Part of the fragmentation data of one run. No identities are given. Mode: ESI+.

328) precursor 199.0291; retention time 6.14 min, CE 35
| m/e | RA |
| --- | --- |
| 157.9600 | 100 |
| 181.0785 | 53 |
| 106.9838 | 15 |
| 153.0213 | 14 |
| 82.9945 | 11 |
| 81.0447 | 8 |
| 152.0151 | 8 |
| 157.0124 | 7 |
| 109.0898 | 7 |
| 97.0750 | 6 |
| 171.1069 | 6 |
| 98.0286 | 6 |
| 154.1358 | 6 |
| 128.0930 | 4 |
| 69.0944 | 4 |
| 66.9000 | 4 |
| 120.8332 | 4 |
| 108.0025 | 3 |

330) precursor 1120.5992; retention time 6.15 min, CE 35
| m/e | RA |
| --- | --- |
| 989.7402 | 100 |
| 856.3293 | 62 |
| 662.8330 | 10 |

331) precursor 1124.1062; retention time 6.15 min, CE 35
| m/e | RA |
| --- | --- |
| 1103.5012 | 100 |
| 1010.1287 | 87 |
| 1026.7874 | 79 |

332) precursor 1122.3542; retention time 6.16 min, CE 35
| m/e | RA |
| --- | --- |
| 990.0229 | 100 |
| 777.8000 | 27 |
| 879.0864 | 21 |
| 877.8895 | 19 |
| 968.1871 | 10 |
| 667.2936 | 10 |
| 890.2535 | 7 |
| 666.0294 | 7 |
| 475.2185 | 4 |
| 815.7753 | 4 |

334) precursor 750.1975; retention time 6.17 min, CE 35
| m/e | RA |
| --- | --- |
| 722.7312 | 100 |

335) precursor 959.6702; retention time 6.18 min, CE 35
| m/e | RA |
| --- | --- |
| 945.9250 | 100 |
| 914.3211 | 58 |
| 924.0640 | 27 |
| 258.7155 | 13 |
| 879.7508 | 10 |

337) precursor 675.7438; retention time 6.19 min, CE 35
| m/e | RA |
| --- | --- |
| 630.1163 | 100 |
| 648.6757 | 87 |
| 600.0327 | 55 |
| 657.7410 | 48 |
| 606.9963 | 26 |
| 632.5325 | 21 |
| 616.4643 | 20 |

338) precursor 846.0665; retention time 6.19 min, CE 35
| m/e | RA |
| --- | --- |
| 270.0416 | 100 |
| 828.7254 | 67 |
| 375.7264 | 24 |

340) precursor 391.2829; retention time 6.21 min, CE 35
| m/e | RA |
| --- | --- |
| 280.0760 | 100 |
| 148.9186 | 76 |
| 150.1258 | 65 |
| 167.0245 | 49 |
| 278.9760 | 44 |
| 261.8181 | 34 |
| 371.7470 | 22 |
| 167.9298 | 12 |
| 351.0060 | 11 |
| 374.7232 | 11 |
| 373.9225 | 11 |
| 347.1933 | 10 |
| 303.0570 | 9 |
| 349.8906 | 8 |
| 266.7307 | 5 |
| 311.1404 | 5 |
| 346.1373 | 5 |
| 243.2675 | 4 |

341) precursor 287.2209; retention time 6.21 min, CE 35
| m/e | RA |
| --- | --- |
| 269.2682 | 100 |
| 199.1013 | 68 |
| 250.8765 | 40 |
| 225.0237 | 38 |
| 230.9653 | 24 |
| 174.8476 | 19 |
| 229.1668 | 11 |
| 256.9846 | 10 |
| 249.1808 | 7 |
| 259.2390 | 7 |

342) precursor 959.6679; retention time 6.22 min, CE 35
| m/e | RA |
| --- | --- |
| 949.8133 | 100 |
| 310.4301 | 78 |
| 316.6990 | 19 |

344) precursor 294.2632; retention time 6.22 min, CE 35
| m/e | RA |
| --- | --- |
| 249.1186 | 100 |
| 253.7380 | 7 |
| 252.8039 | 6 |
| 250.1779 | 3 |
| 230.7424 | 3 |
| 114.9852 | 2 |
| 277.2047 | 2 |
| 266.8885 | 2 |

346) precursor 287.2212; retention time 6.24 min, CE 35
| m/e | RA |
| --- | --- |
| 268.8204 | 100 |
| 199.1500 | 47 |
| 175.1126 | 43 |
| 129.9788 | 42 |
| 217.0701 | 24 |
| 207.0701 | 20 |
| 246.8325 | 18 |
| 109.1293 | 18 |
| 177.0656 | 17 |
| 246.1918 | 14 |
| 106.1053 | 12 |
| 222.9863 | 11 |

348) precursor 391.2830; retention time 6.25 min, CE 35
| m/e | RA |
| --- | --- |
| 148.9368 | 100 |
| 280.0887 | 91 |
| 150.0229 | 40 |
| 220.2739 | 37 |
| 278.7264 | 29 |
| 293.2161 | 24 |
| 167.0621 | 14 |
| 374.1131 | 11 |
| 350.1979 | 9 |
| 384.8902 | 9 |

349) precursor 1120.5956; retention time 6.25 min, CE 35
| m/e | RA |
| --- | --- |
| 696.7366 | 100 |
| 989.7104 | 85 |
| 890.1433 | 81 |
| 1040.3745 | 46 |
| 765.8217 | 40 |

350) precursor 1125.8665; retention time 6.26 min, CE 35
| m/e | RA |
| --- | --- |
| 683.3472 | 100 |
| 338.2279 | 94 |
| 431.2003 | 66 |
| 825.3076 | 41 |

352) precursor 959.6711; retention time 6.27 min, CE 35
| m/e | RA |
| --- | --- |
| 596.5250 | 100 |
| 873.3945 | 87 |
| 774.4042 | 85 |
| 716.1781 | 31 |

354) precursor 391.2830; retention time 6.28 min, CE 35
| m/e | RA |
| --- | --- |
| 148.9853 | 100 |
| 149.9774 | 45 |
| 280.1951 | 32 |
| 167.0031 | 25 |
| 347.2930 | 17 |
| 361.2242 | 15 |
| 227.2110 | 14 |
| 114.1488 | 11 |
| 234.1223 | 8 |
| 167.8772 | 6 |
| 350.0957 | 6 |
| 179.1449 | 4 |
| 257.7217 | 3 |
| 374.4632 | 3 |
| 373.8615 | 3 |

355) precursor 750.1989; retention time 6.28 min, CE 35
| m/e | RA |
| --- | --- |
| 660.2093 | 100 |
| 482.3951 | 98 |
| 640.2325 | 42 |

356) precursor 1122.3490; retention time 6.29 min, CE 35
| m/e | RA |
| --- | --- |
| 990.1780 | 100 |
| 878.0807 | 37 |
| 890.2880 | 36 |
| 891.1473 | 20 |
| 991.3384 | 15 |
| 1107.5908 | 15 |
| 789.9883 | 11 |
| 869.8910 | 8 |
| 777.9860 | 8 |
| 667.1334 | 7 |
| 658.1351 | 7 |
| 449.8908 | 5 |
| 971.0785 | 5 |
| 679.1732 | 4 |
| 933.9093 | 3 |
| 654.9451 | 3 |
| 677.8931 | 2 |
| 878.9293 | 2 |

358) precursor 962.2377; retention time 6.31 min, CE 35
| m/e | RA |
| --- | --- |
| 920.2643 | 100 |
| 910.7110 | 88 |
| 825.9902 | 31 |
| 259.9172 | 13 |

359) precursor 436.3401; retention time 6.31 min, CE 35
| m/e | RA |
| --- | --- |
| 391.0269 | 100 |
| 278.8613 | 7 |
| 364.9235 | 3 |
| 419.1573 | 2 |

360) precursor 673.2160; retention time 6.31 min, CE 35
| m/e | RA |
| --- | --- |
| 247.5263 | 100 |

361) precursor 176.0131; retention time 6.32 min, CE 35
| m/e | RA |
| --- | --- |
| 134.8752 | 100 |
| 158.0111 | 88 |
| 99.9969 | 39 |
| 130.0027 | 30 |
| 165.1867 | 28 |
| 134.1315 | 21 |

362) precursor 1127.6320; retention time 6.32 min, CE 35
| m/e | RA |
| --- | --- |
| 1062.8796 | 100 |
| 854.3691 | 75 |
| 482.5581 | 31 |
| 845.9883 | 31 |

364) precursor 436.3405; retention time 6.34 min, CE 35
| m/e | RA |
| --- | --- |
| 391.0329 | 100 |
| 418.0402 | 5 |
| 279.1078 | 2 |

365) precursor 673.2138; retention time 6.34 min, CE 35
| m/e | RA |
| --- | --- |
| 650.2720 | 100 |
| 637.3525 | 100 |
| 645.9943 | 81 |
| 280.1080 | 72 |
| 619.2653 | 64 |
| 626.9559 | 60 |
| 537.4523 | 54 |
| 664.9349 | 48 |

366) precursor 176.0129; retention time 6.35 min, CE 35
| m/e | RA |
| --- | --- |
| 157.8970 | 100 |
| 166.3458 | 30 |

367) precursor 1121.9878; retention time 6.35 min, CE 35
| m/e | RA |
| --- | --- |
| 990.0039 | 100 |
| 890.0239 | 48 |
| 991.1141 | 36 |
| 1047.0272 | 25 |
| 554.3301 | 20 |
| 790.0818 | 19 |
| 422.1555 | 12 |
| 460.8270 | 11 |
| 655.5253 | 10 |
| 320.7151 | 8 |
| 891.1107 | 8 |
| 657.9493 | 8 |
| 779.2170 | 7 |
| 1074.0911 | 7 |
| 758.3224 | 5 |
| 878.4055 | 4 |
| 340.2666 | 3 |
| 777.7938 | 3 |

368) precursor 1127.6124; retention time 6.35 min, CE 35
| m/e | RA |
| --- | --- |
| 596.9309 | 100 |

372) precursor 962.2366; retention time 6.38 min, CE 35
| m/e | RA |
| --- | --- |
| 952.8394 | 100 |
| 926.8864 | 42 |
| 915.7713 | 20 |
| 875.3078 | 18 |
| 464.0326 | 10 |

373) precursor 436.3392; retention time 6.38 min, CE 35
| m/e | RA |
| --- | --- |
| 391.0507 | 100 |
| 394.9330 | 7 |
| 418.3096 | 3 |

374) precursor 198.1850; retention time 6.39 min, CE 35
| m/e | RA |
| --- | --- |
| 156.9479 | 100 |
| 82.9497 | 82 |
| 127.9594 | 66 |
| 97.0765 | 54 |
| 179.9777 | 49 |
| 125.1193 | 38 |
| 95.1002 | 31 |
| 81.0158 | 28 |
| 116.1572 | 17 |
| 162.9929 | 16 |
| 92.9091 | 16 |
| 170.0842 | 15 |
| 139.1257 | 14 |
| 107.0901 | 13 |
| 72.0545 | 13 |
| 121.0053 | 12 |
| 164.0997 | 9 |
| 123.1102 | 9 |

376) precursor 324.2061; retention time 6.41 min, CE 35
| m/e | RA |
| --- | --- |
| 268.1660 | 100 |

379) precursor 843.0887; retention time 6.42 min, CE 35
| m/e | RA |
| --- | --- |
| 787.8492 | 100 |
| 797.0170 | 57 |
| 376.0118 | 22 |

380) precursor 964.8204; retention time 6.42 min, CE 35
| m/e | RA |
| --- | --- |
| 947.6161 | 100 |
| 928.6531 | 44 |
| 442.5002 | 41 |
| 410.8387 | 27 |
| 725.1129 | 27 |

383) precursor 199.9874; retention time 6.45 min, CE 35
| m/e | RA |
| --- | --- |
| 158.9209 | 100 |

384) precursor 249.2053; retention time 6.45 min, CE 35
| m/e | RA |
| --- | --- |
| 172.9500 | 100 |
| 230.9364 | 10 |
| 202.9740 | 8 |
| 193.1037 | 4 |

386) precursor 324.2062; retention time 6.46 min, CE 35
| m/e | RA |
| --- | --- |
| 269.1543 | 100 |
| 268.1596 | 30 |

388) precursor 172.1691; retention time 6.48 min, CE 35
| m/e | RA |
| --- | --- |
| 154.0380 | 100 |
| 130.1125 | 20 |
| 162.9233 | 19 |
| 98.0273 | 17 |
| 60.0666 | 12 |
| 141.8722 | 11 |
| 136.0831 | 8 |
| 112.8926 | 5 |
| 116.0025 | 5 |
| 148.9957 | 4 |
| 144.1435 | 3 |

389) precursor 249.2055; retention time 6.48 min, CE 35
| m/e | RA |
| --- | --- |
| 172.9622 | 100 |
| 231.0230 | 16 |
| 174.9680 | 9 |
| 203.1142 | 4 |
| 100.8560 | 4 |
| 159.1010 | 3 |
| 207.7850 | 3 |
| 190.8412 | 2 |
| 192.9015 | 2 |
| 150.8229 | 2 |

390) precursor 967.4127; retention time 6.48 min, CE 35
| m/e | RA |
| --- | --- |
| 421.0668 | 100 |
| 448.1438 | 59 |
| 661.4675 | 57 |
| 298.7618 | 47 |

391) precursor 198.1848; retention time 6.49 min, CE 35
| m/e | RA |
| --- | --- |
| 156.9465 | 100 |
| 96.9116 | 65 |
| 121.0029 | 39 |
| 83.0403 | 30 |
| 94.9630 | 26 |
| 180.2122 | 24 |
| 128.1075 | 22 |
| 110.8880 | 18 |
| 93.1218 | 18 |
| 81.0157 | 16 |
| 85.9061 | 15 |
| 139.1100 | 12 |
| 68.9111 | 11 |
| 170.1148 | 11 |
| 125.0909 | 11 |
| 100.0203 | 8 |
| 95.9407 | 7 |
| 162.9925 | 7 |

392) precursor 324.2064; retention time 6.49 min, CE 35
| m/e | RA |
| --- | --- |
| 269.1878 | 100 |
| 268.1660 | 22 |
| 283.7438 | 3 |

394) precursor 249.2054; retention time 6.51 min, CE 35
| m/e | RA |
| --- | --- |
| 172.8870 | 100 |
| 174.9912 | 12 |
| 230.9937 | 8 |
| 133.0345 | 3 |
| 100.8691 | 3 |
| 203.0406 | 3 |
| 193.1073 | 2 |
| 213.0354 | 2 |
| 207.9882 | 2 |

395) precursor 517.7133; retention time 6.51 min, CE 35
| m/e | RA |
| --- | --- |
| 471.7382 | 100 |

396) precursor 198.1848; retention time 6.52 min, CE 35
| m/e | RA |
| --- | --- |
| 96.8584 | 100 |
| 121.0228 | 84 |
| 82.8721 | 61 |
| 81.0439 | 58 |
| 180.0673 | 58 |
| 94.9393 | 53 |
| 66.9247 | 35 |
| 107.0541 | 32 |
| 93.0153 | 20 |
| 139.1229 | 15 |
| 134.9131 | 12 |
| 100.0840 | 12 |
| 69.0591 | 10 |
| 98.9930 | 9 |
| 124.9666 | 9 |
| 138.1210 | 6 |
| 128.0396 | 4 |
| 97.9276 | 3 |

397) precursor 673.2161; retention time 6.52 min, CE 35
| m/e | RA |
| --- | --- |
| 637.0297 | 100 |
| 654.9100 | 80 |
| 638.5338 | 79 |
| 639.7377 | 52 |
| 637.9144 | 37 |
| 601.6605 | 31 |

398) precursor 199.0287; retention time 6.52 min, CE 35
| m/e | RA |
| --- | --- |
| 157.9895 | 100 |
| 93.0068 | 23 |
| 181.1783 | 21 |
| 96.9359 | 21 |
| 111.0382 | 16 |
| 131.0503 | 15 |
| 182.1257 | 14 |
| 163.0331 | 13 |
| 66.8818 | 11 |
| 106.9900 | 11 |
| 110.0253 | 10 |
| 142.9496 | 10 |
| 108.9461 | 9 |
| 107.9904 | 9 |
| 127.8974 | 8 |
| 84.9162 | 6 |
| 69.0951 | 6 |
| 135.0324 | 5 |

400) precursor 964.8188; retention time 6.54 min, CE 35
| m/e | RA |
| --- | --- |
| 921.2958 | 100 |
| 952.7192 | 62 |
| 762.6036 | 31 |
| 947.2014 | 25 |
| 312.3716 | 10 |

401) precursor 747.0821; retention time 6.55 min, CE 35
| m/e | RA |
| --- | --- |
| 738.5480 | 100 |
| 718.7621 | 88 |
| 729.9628 | 60 |
| 691.1062 | 59 |
| 485.1555 | 13 |
| 658.6299 | 12 |

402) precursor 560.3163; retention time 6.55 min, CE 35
| m/e | RA |
| --- | --- |
| 325.0794 | 100 |

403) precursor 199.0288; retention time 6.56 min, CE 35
| m/e | RA |
| --- | --- |
| 181.1826 | 100 |
| 158.0955 | 59 |
| 94.9853 | 34 |
| 123.8689 | 27 |
| 93.1080 | 27 |
| 128.1132 | 24 |
| 120.9039 | 13 |
| 85.9722 | 11 |
| 125.1174 | 9 |
| 98.9125 | 6 |
| 106.8905 | 6 |
| 114.1210 | 5 |

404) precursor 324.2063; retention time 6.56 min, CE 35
| m/e | RA |
| --- | --- |
| 269.2378 | 100 |
| 268.2509 | 32 |
| 307.1719 | 4 |
| 280.1030 | 3 |

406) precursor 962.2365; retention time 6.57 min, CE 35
| m/e | RA |
| --- | --- |
| 691.2399 | 100 |
| 925.6204 | 56 |
| 481.5248 | 22 |

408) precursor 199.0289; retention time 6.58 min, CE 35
| m/e | RA |
| --- | --- |
| 157.9387 | 100 |
| 181.0526 | 61 |
| 82.8765 | 36 |
| 97.0309 | 28 |
| 110.9065 | 26 |
| 107.0269 | 21 |
| 94.9040 | 19 |
| 92.9428 | 18 |
| 163.2110 | 17 |
| 180.1700 | 12 |
| 155.0838 | 10 |
| 121.0524 | 8 |
| 171.0889 | 7 |
| 125.1044 | 6 |
| 154.1555 | 6 |
| 79.0662 | 6 |
| 169.1556 | 6 |
| 142.0976 | 5 |

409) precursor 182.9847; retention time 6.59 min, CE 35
| m/e | RA |
| --- | --- |
| 141.8221 | 100 |

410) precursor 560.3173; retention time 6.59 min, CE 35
| m/e | RA |
| --- | --- |
| 514.9726 | 100 |
| 524.1583 | 78 |
| 513.9998 | 65 |
| 542.1229 | 30 |

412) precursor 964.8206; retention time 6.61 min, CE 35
| m/e | RA |
| --- | --- |
| 946.4062 | 100 |
| 810.8245 | 71 |
| 538.6116 | 22 |
| 559.0314 | 20 |

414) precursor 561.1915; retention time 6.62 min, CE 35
| m/e | RA |
| --- | --- |
| 487.8135 | 100 |
| 229.2379 | 91 |
| 514.4078 | 61 |
| 542.6362 | 55 |
| 541.9483 | 49 |
| 537.4763 | 36 |
| 541.0054 | 14 |

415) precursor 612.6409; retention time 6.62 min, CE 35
| m/e | RA |
| --- | --- |
| 550.9948 | 100 |
| 571.8591 | 55 |
| 454.2086 | 30 |
| 377.8466 | 9 |

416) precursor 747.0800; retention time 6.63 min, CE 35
| m/e | RA |
| --- | --- |
| 634.6463 | 100 |
| 730.0767 | 68 |
| 478.2067 | 27 |
| 709.6904 | 19 |

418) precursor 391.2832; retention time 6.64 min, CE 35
| m/e | RA |
| --- | --- |
| 279.8918 | 100 |
| 149.0344 | 90 |
| 278.8376 | 60 |
| 259.9120 | 29 |
| 166.9933 | 22 |
| 353.7020 | 21 |
| 167.9861 | 18 |
| 150.0657 | 18 |
| 350.7183 | 17 |
| 347.3201 | 15 |
| 238.2123 | 14 |
| 355.8456 | 13 |
| 314.9726 | 8 |
| 334.8029 | 7 |
| 301.8170 | 7 |
| 369.4159 | 6 |
| 371.3855 | 6 |
| 377.9345 | 6 |

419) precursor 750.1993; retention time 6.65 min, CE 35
| m/e | RA |
| --- | --- |
| 731.8260 | 100 |
| 199.7720 | 98 |
| 661.4312 | 50 |
| 713.7780 | 35 |
| 461.9971 | 28 |
| 344.6796 | 22 |
| 719.3785 | 12 |

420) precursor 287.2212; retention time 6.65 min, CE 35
| m/e | RA |
| --- | --- |
| 264.8983 | 100 |
| 227.1678 | 51 |
| 224.9526 | 48 |
| 199.2452 | 43 |
| 270.0626 | 39 |
| 163.0507 | 39 |
| 213.1828 | 38 |
| 202.7731 | 26 |
| 114.8955 | 21 |
| 235.1928 | 20 |
| 243.0060 | 15 |
| 259.2587 | 12 |
| 204.8535 | 10 |

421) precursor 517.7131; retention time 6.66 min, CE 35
| m/e | RA |
| --- | --- |
| 476.3093 | 100 |
| 498.9080 | 82 |
| 489.6950 | 47 |
| 497.6833 | 43 |
| 331.0475 | 42 |
| 499.5547 | 35 |
| 377.4236 | 31 |
| 471.0029 | 31 |
| 503.9952 | 21 |
| 470.0924 | 19 |
| 464.7352 | 18 |
| 509.4745 | 17 |
| 251.8525 | 16 |
| 419.2231 | 11 |
| 506.9409 | 9 |
| 433.3994 | 8 |

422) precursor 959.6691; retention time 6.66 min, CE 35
| m/e | RA |
| --- | --- |
| 942.1548 | 100 |
| 252.1943 | 21 |
| 499.7969 | 21 |
| 873.5460 | 15 |
| 417.1703 | 15 |

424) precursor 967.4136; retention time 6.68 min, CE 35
| m/e | RA |
| --- | --- |
| 851.1521 | 100 |
| 290.4164 | 89 |
| 903.1240 | 68 |

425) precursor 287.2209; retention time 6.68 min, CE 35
| m/e | RA |
| --- | --- |
| 269.2518 | 100 |
| 245.8049 | 53 |
| 199.1146 | 41 |
| 222.9219 | 13 |
| 259.1968 | 13 |
| 174.9122 | 10 |
| 230.9681 | 9 |
| 225.1017 | 6 |
| 211.0859 | 4 |
| 240.7287 | 3 |
| 148.1337 | 3 |
| 185.2369 | 3 |
| 110.9515 | 2 |
| 279.1761 | 2 |
| 229.0588 | 2 |
| 135.1108 | 2 |

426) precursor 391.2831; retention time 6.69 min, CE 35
| m/e | RA |
| --- | --- |
| 280.1435 | 100 |
| 166.8836 | 94 |
| 278.9416 | 57 |
| 373.3993 | 50 |
| 149.1076 | 45 |
| 149.9261 | 30 |
| 316.3122 | 25 |
| 330.0388 | 22 |
| 346.4036 | 11 |
| 351.0798 | 6 |

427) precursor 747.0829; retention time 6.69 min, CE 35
| m/e | RA |
| --- | --- |
| 737.2307 | 100 |
| 737.8447 | 96 |
| 715.8731 | 64 |
| 314.7419 | 50 |
| 310.1770 | 33 |
| 701.2947 | 30 |

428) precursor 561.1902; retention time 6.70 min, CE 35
| m/e | RA |
| --- | --- |
| 470.5445 | 100 |
| 552.4383 | 85 |
| 523.0482 | 50 |
| 197.0453 | 19 |

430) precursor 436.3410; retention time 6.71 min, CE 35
| m/e | RA |
| --- | --- |
| 391.0543 | 100 |
| 149.1014 | 2 |
| 166.8326 | 2 |

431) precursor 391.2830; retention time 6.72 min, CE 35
| m/e | RA |
| --- | --- |
| 149.0962 | 100 |
| 346.1725 | 35 |
| 280.2147 | 32 |
| 367.0656 | 21 |
| 149.9100 | 15 |
| 324.9486 | 15 |
| 374.8397 | 15 |
| 260.7945 | 13 |
| 174.9048 | 12 |
| 213.8549 | 11 |
| 356.2122 | 11 |
| 247.2978 | 9 |
| 369.0340 | 8 |
| 305.9823 | 8 |
| 167.9024 | 4 |
| 350.7480 | 3 |
| 161.1787 | 3 |
| 167.1613 | 3 |

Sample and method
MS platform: LTQ-FT (Thermo Fisher Scientific)
Run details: blank or medium control
Title: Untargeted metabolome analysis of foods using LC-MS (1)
